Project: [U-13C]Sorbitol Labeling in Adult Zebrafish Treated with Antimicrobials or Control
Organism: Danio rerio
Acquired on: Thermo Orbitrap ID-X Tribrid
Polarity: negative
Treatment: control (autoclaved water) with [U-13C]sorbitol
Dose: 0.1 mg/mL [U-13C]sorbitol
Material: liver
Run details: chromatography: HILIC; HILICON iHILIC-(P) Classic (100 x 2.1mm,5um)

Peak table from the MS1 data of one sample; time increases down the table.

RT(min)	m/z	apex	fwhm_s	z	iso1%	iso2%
13.53	158.996	1.2e4	3	-	-	-
13.53	194.937	9.9e3	8	-	-	-
13.53	294.963	7.8e3	4	-	-	-
13.53	256.950	7.0e3	22	-	-	-
13.53	434.949	6.6e3	8	-	-	-
13.53	98.956	6.1e3	8	-	-	-
13.53	125.900	6.0e3	3	-	-	-
13.53	330.871	5.9e3	7	-	-	-
13.53	392.938	5.5e3	5	-	-	-
13.53	194.939	5.0e3	5	-	-	-
13.53	352.925	4.4e3	5	-	-	-
13.53	101.025	3.5e3	6	-	-	-
13.53	386.792	3.4e3	5	-	-	-
13.54	141.014	1.3e4	2	-	-	-
13.54	348.836	5.7e3	6	-	-	-
13.54	158.971	4.7e3	6	-	-	-
13.54	430.849	4.4e3	10	-	-	-
13.54	232.893	3.6e3	4	-	-	-
13.55	176.961	5.3e4	18	-	-	-
13.55	490.870	8.5e3	10	-	-	-
13.55	338.969	4.1e3	5	-	-	-
13.55	240.992	4.0e3	12	-	-	-
13.56	314.897	3.3e3	4	-	-	-
13.57	392.893	3.4e4	9	-	-	-
13.57	223.022	1.8e4	1	-	-	-
13.57	448.815	1.7e4	9	-	-	-
13.57	272.927	1.2e4	3	-	-	-
13.57	99.007	1.2e4	4	-	-	-
13.58	78.959	1.6e4	10	-	-	-
13.58	156.951	8.1e3	12	-	-	-
13.58	156.929	5.2e3	3	-	-	-
13.58	127.002	4.0e3	5	-	-	-
13.58	75.009	3.7e3	7	-	-	-
13.58	351.925	3.3e3	12	-	-	-
13.58	332.865	3.2e3	3	-	-	-
13.59	238.994	5.9e4	10	1	7	-
13.59	141.014	3.5e4	4	-	-	-
13.59	272.925	1.4e4	11	-	-	-
13.59	278.929	4.8e3	9	-	-	-
13.59	332.872	4.5e3	8	-	-	-
